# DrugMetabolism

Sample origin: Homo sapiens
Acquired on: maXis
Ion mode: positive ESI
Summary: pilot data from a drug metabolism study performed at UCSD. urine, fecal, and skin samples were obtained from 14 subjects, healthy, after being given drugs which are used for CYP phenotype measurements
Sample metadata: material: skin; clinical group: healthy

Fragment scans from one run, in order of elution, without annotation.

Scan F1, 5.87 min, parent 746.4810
#m/z | abundance
746.480 | 100
744.507 | 16
743.511 | 8
743.999 | 7
744.843 | 5
439.358 | 5
743.463 | 4
544.507 | 4
665.473 | 3
744.453 | 3
183.107 | 3
706.554 | 3
743.586 | 3
737.512 | 3
133.082 | 3
409.293 | 3
735.484 | 3
295.225 | 3

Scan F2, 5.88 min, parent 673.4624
#m/z | abundance
671.468 | 100
671.503 | 93
87.040 | 84
200.119 | 67
229.141 | 48
673.469 | 46
117.091 | 38
291.216 | 35
137.106 | 28
203.128 | 28
115.069 | 26
108.088 | 24
417.238 | 22
671.774 | 22
563.381 | 21
365.153 | 21
193.124 | 20
670.455 | 19

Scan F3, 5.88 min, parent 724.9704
#m/z | abundance
724.965 | 100
723.391 | 69
337.106 | 38
117.087 | 21
175.131 | 20
721.480 | 15
108.082 | 15
722.481 | 12
338.107 | 10
166.125 | 9
722.991 | 9
115.072 | 8
668.335 | 8
233.174 | 7
137.106 | 7
721.979 | 7
102.063 | 6
99.076 | 5

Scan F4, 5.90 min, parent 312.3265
#m/z | abundance
312.326 | 100
149.057 | 11
173.975 | 3
293.144 | 2
292.709 | 1
137.102 | 1
155.113 | 1
85.096 | 1
275.195 | 1
237.110 | 1
310.758 | 1
125.082 | 1
215.177 | 1
144.136 | 1
175.970 | 1
299.275 | 1
172.970 | 1
184.122 | 1

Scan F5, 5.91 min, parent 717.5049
#m/z | abundance
186.122 | 100
117.089 | 72
175.132 | 57
244.166 | 54
215.145 | 49
233.175 | 43
563.380 | 42
621.421 | 42
447.294 | 41
273.189 | 39
389.248 | 38
81.028 | 35
99.077 | 33
157.103 | 32
302.207 | 28
679.461 | 27
505.339 | 26
115.072 | 26

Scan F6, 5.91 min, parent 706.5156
#m/z | abundance
175.132 | 100
233.175 | 81
117.090 | 69
108.083 | 64
702.963 | 49
703.453 | 45
137.106 | 45
291.216 | 40
365.134 | 34
337.106 | 34
166.127 | 32
115.072 | 30
204.152 | 28
262.194 | 24
195.150 | 23
703.520 | 21
157.119 | 19
101.092 | 19

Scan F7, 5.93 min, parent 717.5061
#m/z | abundance
186.123 | 100
215.145 | 96
244.165 | 87
117.088 | 70
175.132 | 70
157.101 | 57
505.337 | 54
273.189 | 45
715.524 | 44
389.252 | 38
99.077 | 38
302.208 | 38
233.174 | 36
621.423 | 34
447.290 | 34
679.456 | 32
115.072 | 31
81.028 | 29

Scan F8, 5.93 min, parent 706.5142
#m/z | abundance
175.133 | 100
233.175 | 81
117.089 | 77
108.083 | 48
702.955 | 44
204.153 | 43
137.104 | 41
262.196 | 38
365.138 | 36
166.126 | 34
115.073 | 29
703.458 | 28
337.108 | 19
99.077 | 19
291.221 | 18
195.150 | 17
101.093 | 16
349.261 | 14

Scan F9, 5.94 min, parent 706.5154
#m/z | abundance
233.175 | 100
175.132 | 98
117.089 | 84
204.154 | 58
137.104 | 52
262.197 | 51
108.082 | 45
166.127 | 40
703.461 | 40
702.953 | 37
99.077 | 30
291.216 | 30
365.137 | 26
115.072 | 24
157.121 | 24
101.093 | 21
195.150 | 21
87.041 | 18

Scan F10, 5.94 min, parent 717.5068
#m/z | abundance
215.144 | 100
186.123 | 87
389.253 | 61
117.088 | 59
244.165 | 58
447.294 | 52
175.132 | 47
505.337 | 45
273.188 | 40
302.208 | 40
115.072 | 39
157.101 | 38
715.538 | 32
185.115 | 31
563.378 | 30
233.172 | 27
331.227 | 26
313.199 | 25

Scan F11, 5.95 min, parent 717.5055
#m/z | abundance
186.124 | 100
244.166 | 85
215.144 | 83
175.132 | 81
117.089 | 69
273.188 | 49
302.209 | 48
185.115 | 44
505.337 | 44
563.373 | 39
715.528 | 39
447.301 | 38
233.176 | 36
115.075 | 34
389.256 | 34
621.422 | 32
81.027 | 25
157.102 | 24

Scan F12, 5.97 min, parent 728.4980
#m/z | abundance
728.495 | 100
725.543 | 6
726.531 | 6
725.518 | 5
215.151 | 4
725.464 | 4
117.088 | 4
724.473 | 4
724.969 | 4
175.131 | 4
726.980 | 4
726.004 | 2
622.425 | 2
244.166 | 2
273.189 | 2
233.182 | 2
291.211 | 2
337.101 | 2

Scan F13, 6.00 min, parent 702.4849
#m/z | abundance
200.121 | 100
175.132 | 90
229.145 | 73
117.087 | 57
365.131 | 54
87.040 | 53
81.027 | 52
101.095 | 49
699.508 | 47
258.165 | 46
233.175 | 45
700.475 | 26
99.078 | 23
203.131 | 22
291.224 | 21
159.136 | 20
475.293 | 18
319.209 | 18

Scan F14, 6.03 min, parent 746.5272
#m/z | abundance
186.123 | 100
743.568 | 81
215.146 | 81
117.090 | 77
273.185 | 72
244.166 | 63
744.846 | 62
447.292 | 48
744.572 | 45
737.497 | 43
101.094 | 32
505.333 | 32
157.120 | 30
331.209 | 30
175.132 | 28
206.139 | 28
115.073 | 28
389.249 | 26

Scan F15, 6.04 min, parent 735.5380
#m/z | abundance
175.132 | 100
233.175 | 81
117.089 | 77
204.153 | 57
166.127 | 45
291.217 | 43
262.196 | 40
137.105 | 39
108.082 | 38
157.121 | 32
99.077 | 27
733.543 | 22
349.264 | 21
195.147 | 18
146.111 | 16
115.073 | 16
425.314 | 15
251.183 | 13

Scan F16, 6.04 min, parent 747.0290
#m/z | abundance
175.133 | 100
744.844 | 94
244.165 | 90
505.334 | 89
745.514 | 82
389.253 | 81
186.123 | 80
117.090 | 76
215.143 | 63
563.375 | 62
302.206 | 54
744.568 | 53
621.422 | 51
745.172 | 48
233.175 | 47
273.188 | 47
157.100 | 46
447.296 | 40

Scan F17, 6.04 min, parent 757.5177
#m/z | abundance
757.517 | 100
755.564 | 10
117.088 | 6
337.104 | 5
755.489 | 3
755.040 | 3
754.543 | 3
753.492 | 3
754.484 | 3
233.173 | 3
108.085 | 2
175.137 | 2
157.108 | 2
747.021 | 2
563.371 | 2
411.362 | 2
564.376 | 2
396.367 | 2

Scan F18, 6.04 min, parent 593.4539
#m/z | abundance
515.391 | 100
591.461 | 23
516.391 | 16
310.315 | 15
405.350 | 15
593.462 | 15
590.409 | 10
309.330 | 10
493.403 | 7
327.332 | 6
185.130 | 5
336.228 | 5
227.186 | 5
384.361 | 5
309.194 | 5
115.068 | 4
511.439 | 4
193.775 | 4

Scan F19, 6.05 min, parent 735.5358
#m/z | abundance
175.133 | 100
117.089 | 98
233.175 | 91
204.154 | 70
108.083 | 62
262.196 | 49
99.077 | 43
291.218 | 40
137.104 | 38
115.072 | 33
166.127 | 31
195.148 | 23
101.093 | 20
157.121 | 18
349.258 | 14
291.717 | 13
224.173 | 12
425.318 | 11

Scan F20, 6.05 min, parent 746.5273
#m/z | abundance
186.124 | 100
117.088 | 67
215.145 | 65
447.295 | 62
273.188 | 61
244.168 | 55
505.335 | 54
175.130 | 48
302.211 | 44
389.253 | 36
679.462 | 36
157.100 | 33
563.373 | 32
744.844 | 32
621.419 | 27
99.078 | 27
233.175 | 24
115.072 | 22

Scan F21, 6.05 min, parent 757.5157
#m/z | abundance
757.518 | 100
755.037 | 5
755.560 | 5
117.087 | 4
175.131 | 3
754.539 | 3
108.080 | 2
754.500 | 2
233.182 | 2
302.209 | 2
215.144 | 2
323.256 | 2
563.372 | 2
755.496 | 2
234.174 | 2
157.103 | 1
447.302 | 1
445.228 | 1

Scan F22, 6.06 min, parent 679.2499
#m/z | abundance
365.136 | 100
337.105 | 52
366.140 | 24
338.108 | 17
677.462 | 13
367.143 | 6
262.198 | 5
676.512 | 4
171.142 | 4
101.093 | 4
467.309 | 4
445.284 | 4
108.083 | 3
438.789 | 3
676.472 | 3
214.138 | 3
137.097 | 3
175.134 | 3

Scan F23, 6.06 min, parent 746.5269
#m/z | abundance
186.124 | 100
215.145 | 94
117.089 | 62
273.187 | 59
244.165 | 56
175.132 | 56
233.174 | 43
505.334 | 38
157.122 | 36
302.209 | 34
115.073 | 28
447.294 | 28
101.093 | 25
157.100 | 24
563.377 | 22
331.227 | 22
744.845 | 20
99.078 | 20

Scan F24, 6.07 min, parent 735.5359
#m/z | abundance
175.132 | 100
233.175 | 66
117.089 | 49
108.083 | 41
115.072 | 37
204.153 | 35
291.217 | 33
166.127 | 32
137.106 | 31
262.195 | 27
87.041 | 23
99.077 | 20
195.148 | 16
157.121 | 13
176.135 | 11
349.261 | 10
541.395 | 10
291.720 | 10

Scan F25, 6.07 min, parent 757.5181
#m/z | abundance
757.518 | 100
755.550 | 4
755.046 | 4
99.077 | 2
175.133 | 2
505.343 | 2
337.110 | 2
754.489 | 2
186.127 | 2
621.411 | 2
754.547 | 2
753.551 | 1
244.162 | 1
117.090 | 1
737.515 | 1
563.379 | 1
753.490 | 1
291.218 | 1

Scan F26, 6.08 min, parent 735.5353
#m/z | abundance
233.174 | 100
175.132 | 90
117.088 | 72
108.084 | 53
137.105 | 42
262.196 | 39
166.126 | 35
204.154 | 34
291.218 | 31
115.074 | 23
157.121 | 22
99.077 | 20
101.094 | 19
367.270 | 17
195.149 | 14
425.307 | 13
87.040 | 12
234.180 | 12

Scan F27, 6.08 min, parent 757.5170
#m/z | abundance
757.516 | 100
755.542 | 6
337.104 | 5
755.040 | 5
117.089 | 3
175.129 | 3
186.124 | 2
233.172 | 2
754.534 | 2
753.478 | 2
447.295 | 2
680.469 | 1
215.144 | 1
754.487 | 1
293.206 | 1
302.204 | 1
746.992 | 1
367.272 | 1

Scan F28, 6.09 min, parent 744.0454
#m/z | abundance
117.088 | 100
215.145 | 94
186.123 | 88
244.166 | 83
273.184 | 72
175.133 | 67
742.495 | 59
389.253 | 59
447.297 | 56
214.137 | 53
679.460 | 50
505.333 | 48
621.416 | 46
563.376 | 46
157.103 | 44
233.176 | 40
115.073 | 39
331.225 | 39

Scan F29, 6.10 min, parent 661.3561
#m/z | abundance
661.358 | 100
117.087 | 32
108.084 | 30
175.132 | 28
659.489 | 17
115.071 | 12
233.175 | 12
87.039 | 11
581.463 | 10
380.236 | 9
563.377 | 7
447.293 | 7
137.107 | 6
309.236 | 6
658.493 | 6
411.354 | 5
438.292 | 5
101.092 | 5

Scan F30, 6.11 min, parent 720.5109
#m/z | abundance
175.134 | 100
233.175 | 96
117.088 | 90
108.083 | 57
137.103 | 53
195.152 | 39
115.074 | 36
291.220 | 32
87.041 | 27
204.156 | 25
717.542 | 25
101.092 | 23
234.177 | 19
717.500 | 19
99.078 | 17
166.132 | 16
718.483 | 16
157.120 | 15

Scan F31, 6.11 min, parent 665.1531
#m/z | abundance
117.088 | 100
233.174 | 73
662.361 | 62
175.133 | 52
661.358 | 51
291.216 | 43
423.364 | 39
137.104 | 35
115.072 | 30
663.477 | 28
663.355 | 27
166.126 | 27
108.086 | 26
204.153 | 20
407.304 | 18
99.077 | 18
87.040 | 17
662.471 | 14

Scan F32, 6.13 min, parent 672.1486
#m/z | abundance
175.132 | 100
137.106 | 97
166.129 | 60
117.088 | 57
108.084 | 52
233.178 | 44
99.077 | 39
215.147 | 39
101.095 | 38
115.074 | 34
447.289 | 33
195.148 | 33
669.507 | 31
505.337 | 31
424.362 | 29
204.153 | 26
670.462 | 25
621.408 | 24

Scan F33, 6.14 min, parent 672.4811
#m/z | abundance
166.126 | 100
117.089 | 98
175.133 | 79
108.083 | 68
99.077 | 50
195.804 | 47
233.175 | 46
137.105 | 39
186.123 | 31
447.291 | 31
81.027 | 29
157.120 | 29
215.151 | 28
87.040 | 27
195.150 | 25
224.168 | 24
273.194 | 24
669.503 | 23

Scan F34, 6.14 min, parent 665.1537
#m/z | abundance
117.088 | 100
233.175 | 62
108.083 | 59
423.361 | 58
175.132 | 57
661.355 | 41
662.363 | 33
115.072 | 27
137.105 | 26
166.125 | 24
663.456 | 23
262.197 | 20
157.122 | 17
663.364 | 17
662.454 | 16
101.091 | 16
661.475 | 15
195.148 | 13

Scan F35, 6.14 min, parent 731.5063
#m/z | abundance
175.133 | 100
233.174 | 86
166.127 | 71
117.090 | 61
137.101 | 49
99.077 | 42
101.092 | 42
87.041 | 41
108.084 | 39
229.140 | 39
679.461 | 38
204.152 | 37
195.148 | 35
648.473 | 33
563.378 | 32
215.144 | 31
728.531 | 29
291.214 | 28

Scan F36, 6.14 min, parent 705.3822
#m/z | abundance
705.381 | 100
365.138 | 49
366.138 | 13
703.480 | 9
175.134 | 7
701.492 | 5
585.438 | 5
703.565 | 4
430.375 | 4
233.147 | 4
115.073 | 4
273.199 | 4
141.089 | 4
604.461 | 3
445.295 | 3
702.482 | 3
529.362 | 3
287.148 | 3

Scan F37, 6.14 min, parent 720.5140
#m/z | abundance
175.131 | 100
117.089 | 93
87.039 | 72
233.172 | 36
166.129 | 36
204.156 | 35
717.496 | 32
108.084 | 32
717.542 | 27
115.071 | 25
118.090 | 24
159.136 | 22
137.110 | 18
425.314 | 18
157.122 | 16
349.253 | 15
291.215 | 15
718.497 | 15

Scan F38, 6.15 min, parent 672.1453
#m/z | abundance
117.088 | 100
233.175 | 76
175.132 | 75
166.129 | 73
108.083 | 73
137.104 | 64
215.149 | 58
195.149 | 56
115.074 | 54
186.123 | 52
101.094 | 39
195.808 | 34
505.334 | 33
273.193 | 33
621.422 | 31
254.180 | 31
99.077 | 25
176.137 | 25

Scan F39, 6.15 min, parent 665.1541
#m/z | abundance
117.087 | 100
175.132 | 49
662.362 | 43
661.352 | 31
423.364 | 31
108.083 | 29
166.128 | 29
663.460 | 29
99.077 | 25
157.120 | 23
137.106 | 23
233.175 | 23
661.953 | 20
115.073 | 17
663.370 | 15
195.149 | 15
291.215 | 14
349.260 | 14

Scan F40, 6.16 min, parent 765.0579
#m/z | abundance
175.132 | 100
117.089 | 76
233.178 | 61
204.154 | 52
166.126 | 47
262.195 | 41
108.083 | 39
99.079 | 32
115.073 | 28
137.103 | 26
159.136 | 25
762.543 | 24
291.218 | 23
763.492 | 21
195.147 | 19
761.561 | 17
101.092 | 16
337.100 | 16

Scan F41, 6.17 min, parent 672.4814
#m/z | abundance
108.083 | 100
117.088 | 94
175.131 | 79
137.104 | 58
215.145 | 54
166.125 | 52
233.174 | 49
99.076 | 48
291.219 | 43
115.074 | 42
87.040 | 38
195.805 | 33
195.147 | 32
302.209 | 30
505.335 | 30
234.833 | 29
186.123 | 27
224.169 | 26

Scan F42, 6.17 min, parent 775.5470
#m/z | abundance
186.124 | 100
117.088 | 99
244.166 | 91
273.184 | 82
447.293 | 70
215.143 | 69
302.208 | 58
679.461 | 52
233.175 | 48
621.415 | 44
692.502 | 44
775.542 | 43
505.330 | 41
157.120 | 40
389.256 | 38
175.133 | 36
331.226 | 36
503.318 | 33

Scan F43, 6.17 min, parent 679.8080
#m/z | abundance
365.137 | 100
337.105 | 64
603.443 | 31
366.141 | 24
677.493 | 22
175.134 | 13
438.291 | 11
338.106 | 11
186.120 | 9
380.244 | 9
117.088 | 8
447.296 | 8
467.308 | 8
563.378 | 7
505.343 | 7
467.808 | 7
621.407 | 6
273.187 | 6

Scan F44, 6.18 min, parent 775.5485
#m/z | abundance
117.088 | 100
186.123 | 81
175.132 | 73
215.147 | 70
273.190 | 70
157.103 | 54
389.259 | 53
563.376 | 45
233.175 | 43
302.208 | 43
621.425 | 41
447.296 | 40
737.507 | 38
244.165 | 37
445.276 | 36
157.118 | 36
679.455 | 33
101.093 | 32

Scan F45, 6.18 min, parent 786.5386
#m/z | abundance
786.539 | 100
783.593 | 10
783.540 | 8
783.873 | 8
784.555 | 8
365.136 | 7
366.140 | 5
215.143 | 4
784.198 | 4
117.087 | 3
337.102 | 3
784.067 | 3
393.344 | 2
589.555 | 2
273.189 | 2
570.526 | 2
749.433 | 2
234.178 | 2

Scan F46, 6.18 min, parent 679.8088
#m/z | abundance
365.136 | 100
337.105 | 64
603.445 | 26
366.141 | 22
677.496 | 19
438.290 | 10
338.109 | 10
117.088 | 8
447.292 | 8
186.124 | 8
273.192 | 8
676.781 | 7
305.872 | 7
115.071 | 7
583.383 | 7
604.439 | 7
380.749 | 7
408.265 | 6

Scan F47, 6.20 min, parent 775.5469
#m/z | abundance
186.122 | 100
244.167 | 98
117.088 | 86
273.185 | 81
175.133 | 79
447.295 | 77
389.255 | 73
215.144 | 71
302.209 | 66
621.418 | 59
505.338 | 57
331.230 | 45
99.076 | 42
157.122 | 41
233.172 | 38
185.114 | 37
679.454 | 35
115.072 | 34

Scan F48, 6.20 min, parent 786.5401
#m/z | abundance
786.537 | 100
783.545 | 6
365.133 | 6
784.578 | 6
783.863 | 5
784.073 | 3
175.132 | 3
604.531 | 2
117.089 | 2
302.203 | 2
784.213 | 2
291.216 | 2
563.373 | 2
366.142 | 2
177.129 | 2
621.414 | 2
679.455 | 2
737.509 | 2

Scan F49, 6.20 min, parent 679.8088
#m/z | abundance
365.136 | 100
337.104 | 39
366.143 | 21
603.450 | 20
338.108 | 16
186.124 | 15
267.180 | 12
380.244 | 12
677.459 | 11
438.289 | 11
409.273 | 11
467.313 | 10
247.831 | 9
286.860 | 9
496.333 | 8
175.134 | 8
305.874 | 8
351.225 | 8

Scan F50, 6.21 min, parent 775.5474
#m/z | abundance
244.166 | 100
273.186 | 93
215.146 | 90
302.208 | 86
186.123 | 81
117.089 | 69
175.132 | 63
447.295 | 46
505.335 | 44
621.422 | 43
679.461 | 42
563.380 | 41
157.102 | 41
331.229 | 39
233.176 | 36
389.254 | 36
737.509 | 34
185.115 | 34

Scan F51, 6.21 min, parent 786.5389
#m/z | abundance
786.538 | 100
784.555 | 6
783.873 | 5
783.583 | 5
365.137 | 4
784.063 | 3
783.532 | 3
621.422 | 2
784.208 | 2
157.119 | 2
782.582 | 2
588.533 | 2
691.495 | 2
360.252 | 2
244.163 | 1
506.341 | 1
186.122 | 1
175.135 | 1

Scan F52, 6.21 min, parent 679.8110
#m/z | abundance
365.136 | 100
337.107 | 52
366.141 | 22
247.827 | 13
267.177 | 12
467.309 | 11
438.290 | 10
186.122 | 10
677.507 | 10
603.453 | 10
409.271 | 9
447.295 | 9
338.108 | 8
496.326 | 8
244.164 | 7
215.143 | 7
157.103 | 7
554.375 | 6

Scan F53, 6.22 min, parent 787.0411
#m/z | abundance
787.040 | 100
785.531 | 24
784.564 | 9
784.055 | 6
783.546 | 4
365.136 | 4
785.075 | 3
783.592 | 3
186.123 | 3
784.212 | 3
783.871 | 2
273.185 | 2
563.379 | 2
117.088 | 2
447.295 | 2
244.166 | 2
621.424 | 1
505.336 | 1

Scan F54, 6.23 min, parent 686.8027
#m/z | abundance
686.804 | 100
603.442 | 18
233.173 | 15
117.090 | 14
175.132 | 13
604.456 | 10
605.452 | 9
108.081 | 9
166.128 | 9
409.263 | 8
273.185 | 8
684.504 | 7
282.276 | 6
683.541 | 6
157.122 | 6
679.471 | 6
233.143 | 6
685.169 | 5

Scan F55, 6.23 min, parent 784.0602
#m/z | abundance
784.059 | 100
365.139 | 81
117.089 | 54
389.256 | 45
302.205 | 30
215.144 | 29
781.539 | 29
99.077 | 28
101.092 | 28
322.207 | 26
185.117 | 26
87.041 | 24
244.166 | 24
505.337 | 24
137.102 | 23
157.105 | 23
175.133 | 22
331.736 | 22

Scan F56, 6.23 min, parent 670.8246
#m/z | abundance
117.088 | 100
175.133 | 94
108.083 | 78
233.176 | 75
215.148 | 67
186.123 | 65
157.121 | 57
137.104 | 51
505.335 | 47
195.150 | 42
291.219 | 41
195.807 | 39
166.126 | 39
389.253 | 37
81.027 | 35
115.073 | 31
447.294 | 29
563.381 | 26

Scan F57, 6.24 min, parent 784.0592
#m/z | abundance
365.136 | 100
784.059 | 79
175.131 | 64
244.168 | 51
505.331 | 49
117.089 | 40
371.236 | 40
447.296 | 39
604.531 | 38
679.470 | 38
781.181 | 38
331.225 | 37
81.027 | 34
776.056 | 34
781.573 | 33
366.140 | 32
233.172 | 31
273.189 | 29

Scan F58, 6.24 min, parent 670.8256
#m/z | abundance
117.089 | 100
108.083 | 91
175.132 | 54
166.128 | 52
215.147 | 48
137.104 | 47
447.292 | 46
186.124 | 43
233.175 | 38
115.072 | 36
195.803 | 32
87.040 | 29
157.121 | 29
505.338 | 29
621.413 | 27
195.147 | 26
244.163 | 25
81.026 | 23

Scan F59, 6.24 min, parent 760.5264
#m/z | abundance
175.132 | 100
117.088 | 68
108.084 | 59
233.175 | 59
137.106 | 48
291.217 | 39
204.152 | 38
115.072 | 32
99.078 | 31
262.197 | 24
87.040 | 21
157.120 | 20
195.147 | 19
166.127 | 19
258.163 | 17
101.093 | 15
425.309 | 13
483.351 | 12

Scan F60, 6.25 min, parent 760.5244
#m/z | abundance
175.131 | 100
117.089 | 97
233.174 | 84
137.105 | 52
166.126 | 48
115.073 | 44
291.217 | 43
108.083 | 40
87.040 | 36
204.153 | 34
157.123 | 29
195.150 | 28
99.077 | 27
262.196 | 26
101.093 | 23
349.262 | 16
425.313 | 14
176.133 | 13
